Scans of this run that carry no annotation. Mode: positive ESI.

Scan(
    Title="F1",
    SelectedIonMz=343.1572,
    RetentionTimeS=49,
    Mz=[105.0326, 106.0357, 119.0831, 131.8980, 135.0451, 141.9572, 163.0752, 164.0780, 179.0014, 184.1484, 197.0962, 208.1049, 267.1575, 280.2293, 324.1649, 326.0112, 339.1777, 341.1801],
    RelativeIntensity=[49.5, 6.7, 6.4, 5.6, 5.4, 5.6, 100.0, 16.1, 5.1, 8.5, 7.4, 6.2, 6.7, 5.9, 5.9, 6.2, 5.6, 5.9]
)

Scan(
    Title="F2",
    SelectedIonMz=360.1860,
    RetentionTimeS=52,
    Mz=[105.0335, 106.0369, 157.8190, 159.0378, 163.0751, 164.0809, 178.0848, 184.0972, 187.1448, 215.1424, 219.0859, 286.2260, 301.1018, 301.1501, 313.1020, 320.1748, 340.2076, 357.2951],
    RelativeIntensity=[33.0, 5.2, 4.7, 4.7, 100.0, 20.6, 4.5, 4.3, 4.1, 4.3, 4.5, 5.4, 6.6, 4.5, 4.9, 4.5, 4.5, 4.3]
)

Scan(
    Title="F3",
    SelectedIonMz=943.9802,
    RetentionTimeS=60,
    Mz=[198.8531, 382.1081, 409.0843, 598.8635, 706.6920, 796.6907, 940.9702, 943.9919],
    RelativeIntensity=[8.6, 8.6, 7.1, 8.3, 9.0, 8.3, 13.2, 100.0]
)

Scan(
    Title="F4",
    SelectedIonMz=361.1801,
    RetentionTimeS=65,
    Mz=[105.0341, 116.0603, 118.9203, 163.0754, 164.0804, 250.0966, 281.1186, 295.1925, 316.0819, 331.2196, 337.2066, 342.1870, 359.1878, 359.2481],
    RelativeIntensity=[16.3, 5.1, 4.8, 100.0, 21.6, 5.3, 4.6, 3.0, 5.7, 4.6, 4.8, 6.0, 4.4, 4.8]
)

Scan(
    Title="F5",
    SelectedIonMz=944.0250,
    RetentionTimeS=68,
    Mz=[341.2241, 460.1876, 477.9641, 513.6037, 514.5143, 564.6478, 602.1523, 635.3176, 661.3961, 690.3900, 751.4749, 810.2059, 940.9659],
    RelativeIntensity=[70.4, 77.8, 74.1, 70.4, 77.8, 85.2, 88.8, 100.0, 70.4, 77.8, 70.4, 70.4, 51.8]
)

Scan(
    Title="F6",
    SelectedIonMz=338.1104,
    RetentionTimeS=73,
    Mz=[120.0877, 196.0090, 209.0755, 223.1158, 236.9231, 240.9680, 247.1276, 264.8679, 267.0522, 280.8621, 293.1846, 296.1468, 311.1826, 329.1853, 330.1567, 331.2161, 335.1978, 335.2451],
    RelativeIntensity=[54.3, 65.7, 62.8, 57.1, 60.0, 57.1, 71.4, 62.8, 60.0, 57.1, 60.0, 62.8, 100.0, 57.1, 74.2, 57.1, 62.8, 60.0]
)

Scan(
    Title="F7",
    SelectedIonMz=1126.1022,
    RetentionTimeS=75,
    Mz=[118.0633, 132.0853, 146.0590, 147.0602, 170.0576, 188.0696, 189.0762, 205.0572, 205.0960, 206.0989, 207.0648, 365.1288, 508.1073, 604.9124, 634.5560, 677.9841, 922.0136, 923.0117],
    RelativeIntensity=[5.9, 7.4, 11.3, 5.9, 6.5, 76.2, 24.1, 9.1, 100.0, 21.5, 6.8, 6.2, 6.2, 7.4, 6.2, 11.6, 54.7, 10.2]
)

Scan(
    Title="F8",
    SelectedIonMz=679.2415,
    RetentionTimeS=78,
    Mz=[245.0160, 264.8808, 303.1478, 337.1061, 338.1062, 359.0147, 365.1340, 366.1357, 367.1359, 422.7130, 428.2336, 441.2974, 657.7552, 679.2496],
    RelativeIntensity=[9.8, 7.5, 8.6, 59.6, 12.2, 7.5, 100.0, 40.8, 5.5, 7.8, 9.8, 7.5, 10.2, 7.8]
)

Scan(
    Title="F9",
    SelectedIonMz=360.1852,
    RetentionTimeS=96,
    Mz=[101.0994, 105.0333, 106.0355, 123.0473, 131.0885, 146.0637, 163.0751, 164.0801, 199.0579, 209.1848, 237.0700, 295.1985, 313.2015, 315.1459, 317.1754, 335.2233, 337.1154, 339.2326],
    RelativeIntensity=[3.8, 37.2, 4.1, 3.8, 4.1, 3.6, 100.0, 14.1, 5.7, 3.6, 3.6, 3.8, 4.7, 4.5, 3.6, 4.1, 4.1, 3.8]
)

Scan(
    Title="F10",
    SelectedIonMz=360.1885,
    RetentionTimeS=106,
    Mz=[105.0337, 106.0734, 136.1797, 155.0386, 163.0747, 163.1540, 164.0780, 171.1198, 199.1056, 221.1273, 225.0833, 294.1348, 304.1387, 305.1799, 319.1687, 323.2205, 331.1112, 342.2424],
    RelativeIntensity=[43.5, 7.2, 7.2, 7.2, 100.0, 6.8, 17.1, 6.8, 6.8, 8.6, 7.5, 7.2, 7.2, 6.8, 7.2, 6.5, 9.2, 6.8]
)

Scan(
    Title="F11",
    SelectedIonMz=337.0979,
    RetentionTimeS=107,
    Mz=[94.0724, 98.9754, 130.0638, 136.0568, 138.9855, 139.9930, 191.0603, 197.0097, 202.0484, 223.0356, 235.9997, 239.1012, 296.1948, 309.8034, 311.1868, 312.1878, 329.1928, 335.2213],
    RelativeIntensity=[74.1, 70.4, 81.5, 81.5, 70.4, 70.4, 88.9, 77.8, 70.4, 81.5, 77.8, 85.2, 77.8, 100.0, 77.8, 77.8, 81.5, 74.1]
)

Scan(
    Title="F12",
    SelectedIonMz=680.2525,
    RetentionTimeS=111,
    Mz=[92.0030, 110.0419, 110.0732, 253.0993, 254.1031, 285.1001, 331.9476, 337.1046, 339.2217, 351.0608, 365.1355, 366.1374, 368.1468, 463.1144, 506.6788, 543.7112, 556.5223, 678.5762],
    RelativeIntensity=[7.7, 6.8, 6.8, 5.6, 6.2, 6.2, 7.4, 63.4, 5.9, 5.9, 100.0, 18.9, 7.7, 6.2, 6.5, 6.5, 6.2, 6.2]
)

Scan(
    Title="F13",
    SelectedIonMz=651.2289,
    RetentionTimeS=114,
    Mz=[77.0247, 213.0418, 221.0771, 226.1138, 260.0617, 272.1074, 283.0023, 337.1053, 337.9558, 338.1077, 346.1047, 361.2222, 365.1329, 366.1418, 373.1823, 411.2631, 490.4737, 608.4390],
    RelativeIntensity=[11.4, 10.2, 9.8, 9.1, 7.9, 9.4, 8.3, 100.0, 7.9, 27.6, 9.8, 7.9, 7.9, 8.7, 9.1, 7.9, 9.4, 8.3]
)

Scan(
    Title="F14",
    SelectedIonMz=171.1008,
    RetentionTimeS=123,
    Mz=[93.0320, 107.0978, 109.0295, 109.0604, 110.9783, 114.9449, 123.0848, 125.0575, 125.0950, 126.0274, 132.0015, 138.0634, 141.0529, 141.1032, 142.0614, 152.0769, 152.9535, 171.0987],
    RelativeIntensity=[7.0, 6.1, 7.0, 6.7, 7.0, 6.4, 8.3, 7.3, 7.3, 12.2, 11.0, 7.0, 12.2, 7.0, 7.3, 6.1, 8.3, 100.0]
)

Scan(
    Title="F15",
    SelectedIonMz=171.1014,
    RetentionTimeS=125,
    Mz=[109.0278, 109.0990, 123.0804, 124.0131, 125.0960, 126.0341, 127.9769, 130.0457, 133.0606, 134.9435, 142.0585, 149.9437, 151.0390, 159.0604, 161.0931, 169.0479, 169.0722, 171.0984],
    RelativeIntensity=[8.3, 4.8, 5.2, 4.4, 4.6, 5.2, 4.4, 5.4, 5.4, 4.4, 4.4, 5.7, 6.5, 4.6, 4.6, 10.0, 6.1, 100.0]
)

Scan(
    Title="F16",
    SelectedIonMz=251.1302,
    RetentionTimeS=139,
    Mz=[95.0844, 103.0581, 110.0648, 113.0659, 123.0495, 129.0747, 153.0568, 156.0752, 173.0829, 175.0726, 175.0963, 177.1625, 212.9227, 217.1068, 233.1269, 235.0811, 249.1146, 251.1271],
    RelativeIntensity=[8.5, 7.9, 7.9, 6.6, 7.6, 6.6, 6.9, 8.8, 8.2, 7.3, 7.9, 6.9, 6.9, 13.0, 10.9, 7.6, 7.6, 100.0]
)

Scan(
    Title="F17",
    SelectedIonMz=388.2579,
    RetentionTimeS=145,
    Mz=[94.9849, 107.0833, 110.0376, 133.0862, 134.0855, 177.1118, 193.0774, 209.1473, 233.0650, 242.1453, 264.0884, 275.0869, 283.1708, 301.1981, 320.1105, 334.1245, 371.2280, 372.2296],
    RelativeIntensity=[6.4, 6.6, 6.6, 42.1, 8.9, 23.8, 6.6, 9.1, 7.8, 6.6, 6.6, 6.9, 15.5, 6.6, 6.6, 6.6, 100.0, 30.7]
)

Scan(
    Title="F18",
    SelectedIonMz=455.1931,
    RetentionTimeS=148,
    Mz=[129.1018, 139.0088, 141.1136, 181.0503, 203.1691, 208.1478, 237.1158, 239.0878, 239.1320, 240.0915, 266.1443, 270.1819, 285.0697, 316.9734, 341.1542, 362.1371, 447.1308, 453.1805],
    RelativeIntensity=[7.2, 6.9, 7.5, 9.0, 7.2, 6.6, 10.2, 100.0, 12.0, 23.1, 6.9, 6.9, 9.0, 7.2, 6.9, 9.6, 7.2, 7.2]
)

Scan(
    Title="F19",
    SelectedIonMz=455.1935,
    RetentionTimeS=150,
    Mz=[115.0408, 135.9106, 136.0729, 147.0506, 160.0046, 181.0824, 227.1702, 231.0588, 239.0878, 240.0918, 267.0241, 279.1583, 317.0725, 348.2384, 371.6778, 399.6916, 412.2190, 453.2167],
    RelativeIntensity=[8.9, 7.4, 8.0, 9.2, 7.4, 6.8, 7.4, 8.0, 100.0, 10.5, 7.4, 7.1, 7.1, 7.7, 8.3, 7.1, 9.2, 10.2]
)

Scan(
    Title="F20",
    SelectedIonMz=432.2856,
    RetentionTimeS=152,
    Mz=[115.0365, 133.0862, 151.0877, 175.1014, 177.1111, 221.1370, 222.1424, 258.0484, 265.1617, 283.1778, 292.1837, 311.1449, 329.1960, 371.2257, 395.2041, 399.1311, 415.2512, 416.2536],
    RelativeIntensity=[7.1, 36.8, 6.9, 11.3, 18.4, 11.3, 6.0, 6.0, 14.6, 9.1, 6.9, 6.6, 6.6, 21.7, 7.4, 6.3, 100.0, 21.7]
)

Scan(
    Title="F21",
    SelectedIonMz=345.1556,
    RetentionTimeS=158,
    Mz=[105.0326, 163.0759, 164.0784, 181.0487, 182.0497, 185.1652, 198.0296, 202.0766, 205.9390, 213.1113, 213.1596, 215.1399, 230.1552, 245.1853, 291.1685, 343.2365, 343.4130, 345.1523],
    RelativeIntensity=[13.1, 45.6, 7.6, 7.8, 3.6, 8.0, 3.1, 3.0, 3.0, 3.1, 11.1, 7.0, 6.0, 3.6, 3.1, 4.1, 4.0, 100.0]
)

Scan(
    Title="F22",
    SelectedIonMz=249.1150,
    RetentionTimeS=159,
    Mz=[115.0532, 128.0618, 129.0679, 130.0759, 133.0605, 141.0694, 144.0599, 146.0348, 159.0765, 171.0417, 187.0783, 189.0894, 204.0784, 206.1047, 219.1009, 221.1168, 231.0987, 249.1117],
    RelativeIntensity=[10.0, 14.3, 6.0, 4.3, 4.3, 9.5, 7.1, 4.5, 10.2, 4.7, 10.9, 8.8, 7.6, 4.5, 6.9, 6.4, 9.7, 100.0]
)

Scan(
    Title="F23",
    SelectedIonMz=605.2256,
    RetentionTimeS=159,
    Mz=[120.0821, 167.0717, 249.1116, 250.1104, 265.1337, 279.0521, 293.1840, 308.1604, 319.1330, 339.2325, 365.1332, 406.1616, 418.1342, 521.6788, 585.5132, 603.1750, 603.2093, 605.2166],
    RelativeIntensity=[10.3, 13.1, 12.1, 13.5, 9.2, 9.2, 9.6, 8.2, 9.6, 11.0, 18.4, 8.9, 9.6, 8.5, 9.9, 12.4, 28.4, 100.0]
)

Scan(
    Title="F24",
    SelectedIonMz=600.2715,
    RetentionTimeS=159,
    Mz=[159.0763, 161.0964, 180.0964, 189.0887, 191.0163, 204.0802, 220.1099, 221.1186, 231.0930, 249.1113, 250.1171, 251.1266, 265.0989, 267.1229, 268.1258, 283.1447, 365.1388, 366.1408],
    RelativeIntensity=[6.3, 5.7, 9.3, 9.3, 5.3, 7.4, 5.0, 5.3, 8.0, 100.0, 13.9, 18.7, 6.9, 44.0, 9.0, 6.1, 7.6, 5.1]
)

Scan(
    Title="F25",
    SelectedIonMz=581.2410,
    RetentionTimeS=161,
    Mz=[121.0680, 187.1094, 221.0859, 239.0839, 267.1555, 281.1487, 337.0953, 354.1934, 365.1349, 366.1400, 367.1617, 401.1488, 403.1898, 417.1470, 419.1742, 431.6639, 475.6891, 529.0258],
    RelativeIntensity=[10.0, 8.6, 8.3, 8.3, 23.5, 9.0, 10.7, 9.3, 100.0, 37.4, 11.8, 11.8, 8.3, 10.7, 8.6, 8.3, 9.3, 9.3]
)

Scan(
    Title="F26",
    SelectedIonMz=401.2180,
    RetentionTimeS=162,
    Mz=[105.0316, 113.0683, 143.1252, 167.0597, 171.0678, 185.1149, 186.1207, 208.0504, 221.0504, 239.0874, 240.0909, 247.1652, 259.1070, 266.1477, 318.1039, 327.0964, 399.3085, 401.2236],
    RelativeIntensity=[14.3, 13.1, 10.0, 9.6, 11.2, 89.6, 23.2, 12.4, 10.0, 100.0, 13.1, 9.3, 9.6, 12.0, 9.6, 10.8, 12.7, 14.3]
)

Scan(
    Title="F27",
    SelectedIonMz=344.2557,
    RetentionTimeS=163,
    Mz=[104.0415, 105.0340, 123.0495, 125.1027, 133.1088, 137.0618, 145.0968, 163.0752, 164.0785, 181.0476, 182.0542, 182.1114, 185.1139, 185.1635, 213.1593, 261.0727, 325.0872, 342.0952],
    RelativeIntensity=[6.3, 25.1, 6.5, 6.3, 6.5, 9.5, 6.5, 45.2, 9.3, 17.7, 6.8, 6.3, 100.0, 14.4, 10.9, 7.4, 7.4, 6.5]
)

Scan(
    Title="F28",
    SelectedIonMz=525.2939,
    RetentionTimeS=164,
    Mz=[157.0655, 165.0236, 179.1132, 181.0449, 209.0899, 219.0946, 267.1584, 365.1337, 366.1353, 391.1593, 404.1407, 419.2086, 430.2523, 471.1983, 482.2996, 488.0678, 510.2029, 525.2872],
    RelativeIntensity=[8.6, 9.7, 9.4, 13.9, 10.5, 9.0, 18.3, 55.4, 16.1, 10.9, 9.0, 10.1, 10.1, 9.4, 10.1, 9.7, 9.7, 100.0]
)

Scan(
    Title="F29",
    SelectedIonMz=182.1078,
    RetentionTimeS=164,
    Mz=[98.9141, 101.0986, 107.0692, 113.0322, 117.0630, 118.0763, 123.0826, 137.0606, 141.0655, 141.9572, 153.0544, 154.0761, 160.0717, 163.1327, 164.1356, 172.0732, 180.1649, 182.1048],
    RelativeIntensity=[3.6, 3.0, 23.8, 3.2, 3.1, 3.0, 3.0, 3.0, 3.0, 4.4, 4.5, 3.9, 3.4, 100.0, 16.6, 3.5, 5.1, 29.8]
)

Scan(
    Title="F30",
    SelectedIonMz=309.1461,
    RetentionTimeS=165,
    Mz=[81.0209, 96.9386, 127.0765, 139.0493, 164.0263, 187.0741, 193.1543, 223.1366, 235.1025, 247.0745, 267.0860, 273.1284, 289.6912, 291.1344, 292.1372, 293.1297, 307.1508, 309.1434],
    RelativeIntensity=[7.8, 8.5, 9.5, 16.6, 7.8, 7.8, 9.2, 8.1, 7.8, 8.8, 8.1, 8.8, 8.8, 37.1, 12.7, 8.1, 12.4, 100.0]
)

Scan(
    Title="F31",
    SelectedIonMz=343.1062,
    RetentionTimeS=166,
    Mz=[94.0647, 105.0332, 128.0646, 132.1029, 145.0129, 146.0756, 163.0744, 164.0784, 165.0801, 181.0482, 213.1578, 239.0917, 240.0397, 258.0964, 262.2014, 297.1021, 325.0921, 329.6725],
    RelativeIntensity=[10.2, 50.0, 9.4, 9.8, 10.5, 10.9, 100.0, 12.9, 12.1, 44.1, 19.9, 14.1, 10.2, 11.7, 9.8, 10.5, 12.5, 10.9]
)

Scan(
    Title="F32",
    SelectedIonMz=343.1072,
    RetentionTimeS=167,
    Mz=[105.0336, 140.0470, 155.0669, 163.0749, 164.0798, 165.0786, 181.0492, 185.1637, 199.0635, 213.1586, 214.1566, 219.1163, 231.1676, 253.0834, 264.1240, 276.0872, 323.1346, 325.0891],
    RelativeIntensity=[40.2, 10.2, 15.2, 73.4, 28.9, 11.7, 100.0, 52.3, 14.5, 36.7, 10.2, 10.2, 14.5, 10.5, 10.5, 10.9, 12.1, 19.9]
)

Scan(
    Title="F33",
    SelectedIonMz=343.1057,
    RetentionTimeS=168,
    Mz=[105.0330, 106.0359, 109.0270, 121.0654, 125.0217, 139.0793, 145.0470, 163.0746, 164.0762, 177.0897, 181.0492, 185.1137, 185.1621, 199.0598, 214.1619, 231.1728, 325.0888, 343.1020],
    RelativeIntensity=[24.5, 6.2, 6.0, 4.5, 4.8, 4.8, 13.5, 64.0, 11.0, 5.7, 100.0, 9.7, 6.4, 23.8, 7.2, 5.9, 10.2, 23.1]
)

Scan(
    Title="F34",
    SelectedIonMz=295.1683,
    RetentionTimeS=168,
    Mz=[93.0451, 121.0396, 135.0914, 139.0481, 141.0844, 145.1232, 151.1172, 158.1314, 173.0893, 182.0390, 193.0969, 219.1419, 219.2184, 225.0416, 257.2451, 279.1450, 293.1492, 295.1656],
    RelativeIntensity=[6.0, 14.6, 6.5, 28.1, 5.7, 6.0, 7.6, 5.7, 5.7, 6.8, 6.0, 6.0, 6.0, 5.7, 8.1, 6.0, 14.8, 100.0]
)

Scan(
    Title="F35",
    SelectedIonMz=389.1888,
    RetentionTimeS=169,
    Mz=[109.0658, 119.0831, 138.9714, 171.0302, 179.0414, 185.0778, 185.1146, 205.9876, 209.0426, 216.0737, 220.0789, 227.0583, 235.0733, 246.0733, 247.0777, 260.1524, 263.0828, 389.1846],
    RelativeIntensity=[6.7, 6.3, 6.5, 11.8, 6.7, 7.0, 8.9, 6.3, 9.4, 6.5, 6.5, 13.0, 6.7, 7.7, 6.7, 17.8, 10.1, 100.0]
)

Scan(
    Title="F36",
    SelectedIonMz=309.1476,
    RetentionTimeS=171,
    Mz=[105.0723, 107.0874, 117.0672, 119.0895, 139.0499, 143.0585, 182.1052, 245.0643, 253.0675, 254.0712, 255.8683, 258.1475, 265.1516, 275.1331, 289.1532, 291.1315, 307.1504, 309.1437],
    RelativeIntensity=[3.0, 3.0, 3.3, 3.3, 6.3, 3.2, 3.7, 3.7, 3.2, 3.7, 3.2, 3.2, 3.2, 3.4, 3.3, 27.1, 12.5, 100.0]
)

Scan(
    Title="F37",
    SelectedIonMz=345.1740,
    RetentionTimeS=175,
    Mz=[105.0333, 106.0416, 122.0362, 131.0508, 133.0643, 137.0570, 138.0657, 158.0288, 163.0741, 164.0794, 165.0950, 181.0526, 185.1153, 186.0881, 186.1175, 189.0886, 258.0742, 300.0881],
    RelativeIntensity=[14.3, 2.8, 3.0, 3.0, 4.9, 10.9, 6.2, 3.2, 22.9, 3.7, 3.3, 3.1, 100.0, 3.4, 10.7, 3.2, 3.0, 3.0]
)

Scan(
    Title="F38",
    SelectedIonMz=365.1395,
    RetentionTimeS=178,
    Mz=[107.0484, 119.0397, 119.0896, 121.0855, 133.0835, 137.0559, 141.0961, 159.0954, 231.1163, 236.1366, 250.1406, 252.2060, 265.3146, 275.1200, 337.1519, 349.1742, 362.1787, 365.1349],
    RelativeIntensity=[2.3, 2.4, 2.7, 2.4, 2.2, 2.2, 2.4, 2.7, 2.5, 4.2, 2.9, 4.0, 2.4, 2.5, 2.4, 2.4, 2.4, 100.0]
)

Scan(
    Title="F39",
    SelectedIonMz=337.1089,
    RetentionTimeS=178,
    Mz=[94.0049, 122.0414, 127.0383, 145.0178, 188.0816, 192.0207, 196.0785, 205.1238, 208.9633, 217.0920, 244.9568, 277.1488, 301.1637, 302.1514, 313.6650, 318.0896, 319.1685, 335.1504],
    RelativeIntensity=[88.5, 88.5, 84.6, 88.5, 92.4, 80.8, 100.0, 80.8, 76.9, 96.2, 84.6, 92.4, 84.6, 80.8, 100.0, 88.5, 84.6, 92.4]
)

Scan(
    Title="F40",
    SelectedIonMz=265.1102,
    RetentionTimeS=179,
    Mz=[110.9741, 115.0546, 144.0616, 145.0620, 155.0575, 156.0515, 173.0605, 178.1000, 193.0499, 203.0696, 204.0857, 205.0877, 206.0869, 209.1176, 217.0849, 245.0633, 263.0817, 263.1285],
    RelativeIntensity=[21.5, 66.1, 22.3, 47.9, 57.0, 37.2, 100.0, 27.3, 24.0, 54.5, 22.3, 60.3, 23.1, 33.1, 81.0, 22.3, 25.6, 70.2]
)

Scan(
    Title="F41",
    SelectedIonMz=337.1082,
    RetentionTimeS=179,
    Mz=[133.0973, 151.0977, 156.1970, 177.1070, 183.0653, 192.0290, 204.1084, 204.1425, 262.1437, 265.1075, 265.1431, 267.0893, 283.1896, 297.1709, 308.1537, 322.1775, 335.1937, 337.1052],
    RelativeIntensity=[6.7, 5.3, 6.2, 5.3, 5.8, 5.3, 6.2, 6.0, 6.0, 6.2, 11.5, 5.3, 5.8, 5.3, 5.3, 5.8, 8.6, 100.0]
)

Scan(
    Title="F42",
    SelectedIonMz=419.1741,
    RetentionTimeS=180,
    Mz=[115.0532, 117.0697, 145.0664, 156.0563, 167.0686, 173.0604, 190.0616, 205.0855, 217.0851, 223.0937, 235.0952, 247.0942, 265.1059, 330.1077, 331.1124, 351.1183, 383.1488, 401.1563],
    RelativeIntensity=[14.7, 13.2, 24.1, 11.9, 16.0, 20.8, 32.6, 100.0, 41.7, 13.1, 34.1, 18.8, 25.8, 23.1, 17.4, 13.5, 16.4, 25.8]
)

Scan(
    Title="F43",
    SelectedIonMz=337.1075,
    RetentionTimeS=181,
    Mz=[119.0788, 137.0932, 155.1030, 161.0603, 161.0931, 168.0823, 169.0789, 170.0524, 181.0985, 189.1166, 217.0891, 228.1935, 244.1639, 245.0814, 263.1265, 319.1758, 335.1834, 337.1033],
    RelativeIntensity=[4.7, 5.5, 4.3, 4.7, 4.5, 4.7, 4.9, 4.5, 4.3, 4.3, 5.1, 5.1, 4.5, 4.5, 4.9, 4.7, 16.5, 100.0]
)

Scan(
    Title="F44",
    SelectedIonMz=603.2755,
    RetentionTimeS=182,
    Mz=[171.0304, 183.0276, 191.0387, 209.0477, 210.0520, 227.0586, 227.1011, 228.0598, 245.0684, 246.0733, 249.0663, 263.0775, 265.1023, 285.1068, 415.1615, 416.1653, 419.1559, 433.1761],
    RelativeIntensity=[3.9, 4.5, 3.0, 22.4, 6.0, 49.4, 3.5, 2.9, 37.5, 5.0, 3.6, 20.9, 3.1, 2.9, 100.0, 24.9, 3.3, 5.8]
)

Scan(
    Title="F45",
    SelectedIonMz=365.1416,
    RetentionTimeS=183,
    Mz=[105.0336, 155.0707, 173.0789, 179.0732, 188.1143, 191.1069, 192.0840, 216.1759, 217.1069, 218.1065, 219.0210, 230.1379, 243.1055, 245.0763, 251.2022, 291.1944, 323.7245, 363.2148],
    RelativeIntensity=[55.3, 72.3, 72.3, 51.1, 53.2, 48.9, 61.7, 53.2, 100.0, 51.1, 53.2, 66.0, 55.3, 53.2, 53.2, 57.4, 57.4, 70.2]
)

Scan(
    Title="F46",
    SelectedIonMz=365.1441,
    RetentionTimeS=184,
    Mz=[95.0973, 97.1364, 124.0795, 137.0599, 145.0705, 165.0797, 173.0801, 217.1091, 218.1142, 222.1574, 223.1751, 243.1013, 250.1533, 251.1934, 252.1953, 297.2839, 323.1632, 351.7241],
    RelativeIntensity=[24.8, 23.8, 25.7, 47.5, 25.7, 23.8, 39.6, 100.0, 28.7, 23.8, 25.7, 31.7, 23.8, 26.7, 27.7, 25.7, 23.8, 26.7]
)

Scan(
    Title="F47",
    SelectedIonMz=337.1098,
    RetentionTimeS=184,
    Mz=[75.0413, 110.0752, 110.9783, 112.9877, 148.0457, 176.0712, 197.1017, 199.0831, 210.0674, 223.1365, 223.1662, 268.1106, 271.1667, 277.1389, 289.1736, 301.2190, 335.1384, 335.1843],
    RelativeIntensity=[41.5, 33.8, 36.9, 43.1, 33.8, 35.4, 33.8, 32.3, 36.9, 46.2, 40.0, 43.1, 33.8, 35.4, 43.1, 36.9, 38.5, 100.0]
)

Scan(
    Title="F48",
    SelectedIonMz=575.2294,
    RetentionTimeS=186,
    Mz=[122.8599, 149.0636, 181.0503, 197.0152, 199.0410, 233.0777, 267.0502, 291.1143, 313.1898, 331.1473, 361.1115, 362.9057, 363.0294, 365.1371, 366.1378, 367.1465, 381.0443, 403.1337],
    RelativeIntensity=[4.1, 4.4, 4.6, 4.6, 4.1, 20.4, 4.4, 4.4, 4.2, 4.2, 4.1, 4.2, 7.9, 100.0, 37.0, 4.1, 5.2, 4.1]
)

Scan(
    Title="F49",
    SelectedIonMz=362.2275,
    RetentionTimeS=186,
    Mz=[105.0336, 109.0699, 135.1150, 137.0562, 149.0223, 154.1288, 163.0741, 164.0773, 173.0796, 190.1351, 283.0757, 308.2205, 326.2311, 327.2326, 343.1560, 344.2482, 345.2491, 360.2389],
    RelativeIntensity=[31.7, 9.9, 9.5, 10.7, 9.5, 9.5, 100.0, 19.1, 16.8, 9.9, 10.3, 21.4, 89.7, 10.3, 13.0, 26.7, 22.5, 9.9]
)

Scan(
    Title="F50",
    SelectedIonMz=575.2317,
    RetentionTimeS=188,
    Mz=[96.9738, 149.0612, 179.0041, 233.0798, 249.0435, 259.1582, 269.0524, 301.1086, 327.2295, 363.0400, 365.1341, 366.1409, 367.1454, 381.0502, 382.0459, 389.7015, 473.1165, 527.9927],
    RelativeIntensity=[4.1, 4.6, 6.0, 10.1, 10.4, 4.3, 3.9, 4.1, 5.0, 4.6, 100.0, 23.8, 6.0, 8.2, 7.0, 4.8, 3.9, 4.3]
)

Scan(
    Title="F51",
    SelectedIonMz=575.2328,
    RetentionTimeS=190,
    Mz=[105.0378, 180.0136, 203.2513, 233.0785, 234.0917, 237.1035, 285.0562, 311.0643, 334.2408, 353.0976, 353.1648, 363.0373, 365.1355, 366.1389, 367.1443, 378.9815, 381.0431, 563.1649],
    RelativeIntensity=[4.3, 4.5, 4.2, 16.7, 4.3, 5.0, 6.6, 4.3, 4.7, 6.1, 4.3, 4.3, 100.0, 28.7, 5.7, 4.3, 7.3, 4.3]
)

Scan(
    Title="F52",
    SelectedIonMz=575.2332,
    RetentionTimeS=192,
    Mz=[105.0385, 149.0573, 160.9877, 181.0506, 215.0238, 233.0798, 234.0820, 245.0406, 267.0579, 363.0326, 364.2362, 365.1357, 365.1953, 366.1391, 367.1414, 381.0477, 382.0572, 557.9297],
    RelativeIntensity=[5.1, 12.7, 7.2, 5.7, 5.1, 9.7, 6.1, 5.7, 6.4, 12.5, 5.7, 100.0, 6.8, 29.2, 14.6, 5.5, 5.3, 5.3]
)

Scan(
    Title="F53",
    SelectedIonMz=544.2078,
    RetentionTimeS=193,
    Mz=[153.0561, 155.0682, 181.0509, 182.0524, 185.0813, 199.0563, 233.0756, 272.1465, 334.0519, 334.1715, 337.1041, 343.1001, 365.1241, 424.4766, 451.4762, 491.1429, 507.4898, 507.9885],
    RelativeIntensity=[13.0, 10.0, 64.0, 10.7, 16.7, 31.3, 25.7, 9.0, 12.3, 9.0, 100.0, 39.3, 9.0, 9.0, 10.0, 9.3, 15.7, 9.0]
)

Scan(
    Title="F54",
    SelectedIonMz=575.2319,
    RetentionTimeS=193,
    Mz=[120.0811, 133.0904, 147.0554, 177.0910, 221.1390, 228.0973, 233.0798, 266.0470, 341.0257, 363.0330, 365.1350, 366.1378, 367.1458, 381.0471, 382.0595, 403.1177, 432.5234, 573.1187],
    RelativeIntensity=[4.3, 3.8, 3.7, 3.8, 3.8, 3.7, 12.4, 4.1, 4.7, 8.4, 100.0, 17.9, 6.0, 14.7, 5.6, 4.6, 4.6, 4.6]
)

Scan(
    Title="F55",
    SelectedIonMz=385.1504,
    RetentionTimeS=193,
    Mz=[105.0356, 129.9935, 137.0582, 138.1288, 161.0578, 173.0500, 187.1502, 200.0944, 203.0700, 230.0686, 231.0136, 279.1483, 282.0823, 282.1309, 289.0857, 367.1734, 383.2046, 385.1463],
    RelativeIntensity=[5.8, 4.8, 5.4, 5.0, 4.8, 5.2, 4.8, 4.8, 5.2, 4.8, 5.0, 5.4, 8.8, 5.0, 5.6, 7.8, 6.8, 100.0]
)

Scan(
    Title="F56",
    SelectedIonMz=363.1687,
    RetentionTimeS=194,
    Mz=[105.0309, 111.0439, 134.0418, 155.0673, 163.0739, 164.0784, 173.0794, 174.0795, 180.1659, 181.0825, 217.1084, 251.2013, 308.2211, 326.2409, 336.0757, 339.0861, 345.1496, 361.1505],
    RelativeIntensity=[35.1, 25.2, 25.2, 30.6, 52.2, 45.9, 100.0, 36.0, 25.2, 32.4, 87.4, 45.0, 27.0, 36.9, 25.2, 25.2, 27.0, 35.1]
)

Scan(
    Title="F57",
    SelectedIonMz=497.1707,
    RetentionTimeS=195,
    Mz=[125.0603, 145.0202, 151.0389, 152.0398, 153.0577, 154.0627, 169.0507, 178.9987, 185.0809, 275.1057, 289.1435, 295.0820, 298.1538, 313.0901, 314.0962, 339.6795, 398.6668, 494.2689],
    RelativeIntensity=[18.6, 9.7, 100.0, 16.1, 10.0, 9.7, 23.3, 11.4, 45.7, 10.8, 7.8, 20.5, 10.5, 44.9, 8.6, 7.8, 8.6, 13.3]
)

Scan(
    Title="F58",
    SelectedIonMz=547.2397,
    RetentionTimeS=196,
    Mz=[138.1054, 160.9946, 163.1117, 175.1278, 230.0504, 233.0806, 322.2308, 335.1940, 337.1038, 338.1099, 384.0772, 411.9606, 417.1224, 457.2787, 527.0017, 537.5525, 543.7757, 547.2375],
    RelativeIntensity=[6.2, 6.7, 7.1, 8.4, 7.1, 11.8, 6.9, 8.4, 56.4, 12.6, 6.4, 6.7, 7.4, 6.9, 9.4, 7.1, 6.4, 100.0]
)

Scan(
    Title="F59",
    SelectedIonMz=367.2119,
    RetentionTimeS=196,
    Mz=[123.0451, 137.0931, 163.0371, 173.1023, 175.1488, 177.0778, 183.0894, 184.1105, 244.1079, 251.1249, 268.1593, 283.1225, 309.1638, 318.6642, 349.1956, 365.1352, 365.1917, 367.2095],
    RelativeIntensity=[4.2, 4.1, 4.6, 4.2, 4.2, 4.2, 4.4, 4.2, 4.4, 12.6, 5.0, 4.6, 6.5, 4.8, 4.2, 100.0, 18.1, 30.8]
)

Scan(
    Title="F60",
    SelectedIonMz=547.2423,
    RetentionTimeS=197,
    Mz=[98.9615, 179.0039, 188.0979, 197.0150, 233.0774, 251.1667, 276.7350, 299.0348, 337.1052, 338.1070, 340.0862, 365.1362, 373.1512, 407.6856, 499.0046, 526.9906, 542.1677, 543.5205],
    RelativeIntensity=[16.2, 15.5, 16.2, 15.5, 30.4, 18.2, 18.2, 16.9, 100.0, 25.7, 17.6, 17.6, 17.6, 18.2, 17.6, 18.2, 16.2, 19.6]
)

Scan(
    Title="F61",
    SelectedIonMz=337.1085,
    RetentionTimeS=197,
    Mz=[130.0591, 136.0033, 161.0992, 167.0629, 169.0529, 177.0592, 181.0567, 221.0754, 223.0710, 230.0624, 247.0962, 255.0546, 258.1250, 298.1826, 319.1932, 326.1043, 335.1811, 337.1053],
    RelativeIntensity=[5.0, 6.7, 6.7, 5.0, 5.7, 6.5, 5.0, 10.2, 5.7, 6.2, 9.2, 6.0, 5.2, 5.2, 6.5, 5.2, 25.7, 100.0]
)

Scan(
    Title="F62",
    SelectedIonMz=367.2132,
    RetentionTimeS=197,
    Mz=[123.0384, 131.0938, 139.1049, 149.0562, 163.0776, 170.0782, 179.1024, 181.0852, 205.0768, 206.0845, 209.1300, 213.1228, 251.1254, 263.1230, 295.1721, 297.1774, 309.1636, 365.1347],
    RelativeIntensity=[3.7, 5.4, 4.5, 4.7, 4.2, 4.2, 6.2, 4.4, 7.7, 4.7, 3.9, 3.7, 13.0, 4.2, 4.0, 4.2, 7.6, 100.0]
)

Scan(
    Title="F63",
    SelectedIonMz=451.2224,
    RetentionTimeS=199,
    Mz=[101.0613, 111.0447, 133.0812, 145.0643, 155.0697, 173.0812, 217.1065, 218.1127, 235.1204, 261.1346, 296.1091, 323.1666, 324.1706, 389.1863, 433.2050, 434.2094, 435.2066, 449.1566],
    RelativeIntensity=[9.4, 18.1, 10.3, 6.3, 35.9, 25.1, 100.0, 17.6, 8.9, 26.0, 6.1, 8.5, 7.5, 17.4, 69.5, 13.9, 8.7, 6.1]
)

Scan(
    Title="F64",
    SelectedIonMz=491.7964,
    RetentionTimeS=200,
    Mz=[124.0785, 133.0848, 199.1279, 251.0771, 252.0798, 273.0613, 437.2298, 452.9858, 472.2865, 480.8022, 481.2969, 483.2760, 484.2764, 489.1669, 489.3045, 489.8189, 490.1674, 491.7901],
    RelativeIntensity=[12.1, 24.2, 11.7, 21.2, 14.6, 16.1, 13.5, 11.0, 10.6, 29.3, 33.0, 42.1, 16.1, 35.2, 24.2, 10.6, 19.4, 100.0]
)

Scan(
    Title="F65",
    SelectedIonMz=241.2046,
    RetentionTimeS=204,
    Mz=[101.0603, 111.0453, 111.1208, 123.1135, 151.1514, 183.1729, 201.1125, 202.1184, 203.0219, 205.1951, 207.1308, 209.1498, 228.0734, 229.0988, 229.1286, 237.1221, 239.0896, 241.2036],
    RelativeIntensity=[6.6, 9.6, 5.1, 7.7, 5.6, 6.0, 30.1, 8.1, 5.6, 9.0, 5.8, 8.5, 5.8, 5.3, 5.8, 6.2, 19.4, 100.0]
)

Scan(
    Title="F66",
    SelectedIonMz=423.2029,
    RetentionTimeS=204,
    Mz=[119.0809, 125.0983, 135.0428, 181.0611, 223.0386, 223.0942, 224.0956, 225.1047, 248.1353, 251.1702, 292.1059, 305.0966, 307.0725, 322.6738, 338.1605, 341.1361, 373.1861, 421.1855],
    RelativeIntensity=[8.5, 6.4, 8.8, 7.9, 9.1, 100.0, 15.5, 13.1, 8.2, 6.7, 7.3, 6.7, 9.7, 8.8, 6.7, 6.7, 6.7, 12.2]
)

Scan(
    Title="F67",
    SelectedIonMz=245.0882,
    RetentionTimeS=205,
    Mz=[111.0432, 122.0260, 123.1135, 124.0434, 153.0863, 155.0704, 166.9987, 173.1285, 181.0616, 191.1448, 209.0927, 209.1523, 210.1543, 215.0909, 230.1480, 235.0859, 235.1085, 243.2284],
    RelativeIntensity=[9.5, 10.3, 9.5, 9.9, 9.5, 10.6, 9.1, 12.2, 100.0, 19.0, 9.9, 40.3, 11.4, 16.7, 15.2, 11.0, 10.6, 35.7]
)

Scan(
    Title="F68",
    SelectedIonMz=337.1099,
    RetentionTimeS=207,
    Mz=[129.0995, 135.9940, 136.0474, 156.0403, 170.0549, 171.0287, 179.0944, 216.1086, 221.1507, 222.0802, 230.1167, 263.1263, 265.1072, 275.0803, 277.1917, 288.1261, 317.2070, 335.1800],
    RelativeIntensity=[16.4, 20.0, 16.4, 17.9, 17.1, 17.9, 21.4, 16.4, 17.1, 16.4, 21.4, 24.3, 19.3, 16.4, 21.4, 17.9, 17.9, 100.0]
)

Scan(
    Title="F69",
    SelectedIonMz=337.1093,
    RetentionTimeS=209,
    Mz=[107.0442, 143.1060, 196.1202, 208.0560, 211.0639, 221.1508, 222.0752, 230.0805, 281.1674, 291.0972, 293.0954, 300.1947, 311.1064, 317.1205, 317.1999, 335.1832, 335.3359, 337.1054],
    RelativeIntensity=[1.5, 1.6, 1.7, 1.6, 1.6, 1.6, 2.2, 1.7, 1.8, 1.9, 1.6, 1.6, 1.7, 1.6, 1.8, 10.8, 2.0, 100.0]
)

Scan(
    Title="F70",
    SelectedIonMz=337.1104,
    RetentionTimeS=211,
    Mz=[137.0628, 152.1135, 169.0632, 177.0037, 193.1409, 197.0681, 202.1039, 206.0873, 222.0773, 229.0712, 267.1736, 277.1405, 295.0765, 299.2033, 311.1918, 317.1715, 335.1490, 335.1852],
    RelativeIntensity=[21.2, 22.1, 27.9, 22.1, 23.1, 21.2, 23.1, 25.0, 29.8, 27.9, 23.1, 21.2, 22.1, 23.1, 21.2, 26.0, 47.1, 100.0]
)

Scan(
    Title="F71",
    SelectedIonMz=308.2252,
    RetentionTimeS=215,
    Mz=[122.0611, 135.0127, 135.0705, 136.0727, 150.0912, 153.0470, 175.1068, 178.0821, 183.8004, 190.0885, 192.1359, 219.1064, 229.9992, 238.0660, 273.1825, 274.1874, 306.1636, 308.2207],
    RelativeIntensity=[35.1, 7.1, 7.1, 15.6, 8.1, 7.1, 7.8, 7.1, 7.5, 8.1, 8.8, 7.5, 7.8, 9.4, 8.8, 8.4, 7.8, 100.0]
)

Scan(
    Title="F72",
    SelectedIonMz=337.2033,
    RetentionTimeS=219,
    Mz=[121.1073, 123.0803, 128.9843, 148.0819, 172.0391, 176.0684, 191.1014, 207.1707, 209.1559, 217.0890, 223.0925, 239.1040, 251.1259, 263.1231, 285.1905, 289.0990, 335.1357, 335.2632],
    RelativeIntensity=[83.3, 66.7, 73.3, 80.0, 66.7, 80.0, 100.0, 73.3, 73.3, 83.3, 86.7, 86.7, 76.6, 73.3, 90.0, 93.3, 76.6, 70.0]
)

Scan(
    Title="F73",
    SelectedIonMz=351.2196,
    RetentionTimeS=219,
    Mz=[94.0685, 98.0871, 110.0730, 123.0428, 123.1178, 151.0950, 165.1307, 183.1001, 195.1023, 217.0655, 228.0972, 234.1459, 257.1721, 264.1820, 267.1605, 321.1144, 333.1620, 349.1976],
    RelativeIntensity=[40.7, 29.6, 25.9, 32.1, 25.9, 43.2, 32.1, 28.4, 34.6, 30.9, 27.2, 30.9, 29.6, 38.3, 27.2, 32.1, 30.9, 100.0]
)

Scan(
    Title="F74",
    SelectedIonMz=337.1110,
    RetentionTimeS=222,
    Mz=[107.0895, 119.0809, 143.1013, 155.1128, 163.0879, 166.1595, 175.1173, 179.0014, 180.1071, 192.9945, 195.1830, 201.0969, 301.2155, 307.1281, 315.1388, 318.1285, 327.1754, 335.1814],
    RelativeIntensity=[27.9, 27.9, 29.1, 29.1, 26.7, 24.4, 26.7, 25.6, 25.6, 31.4, 26.7, 29.1, 25.6, 37.2, 32.6, 26.7, 25.6, 100.0]
)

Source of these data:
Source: Homo sapiens
MS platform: maXis
This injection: material: skin swab
Dataset: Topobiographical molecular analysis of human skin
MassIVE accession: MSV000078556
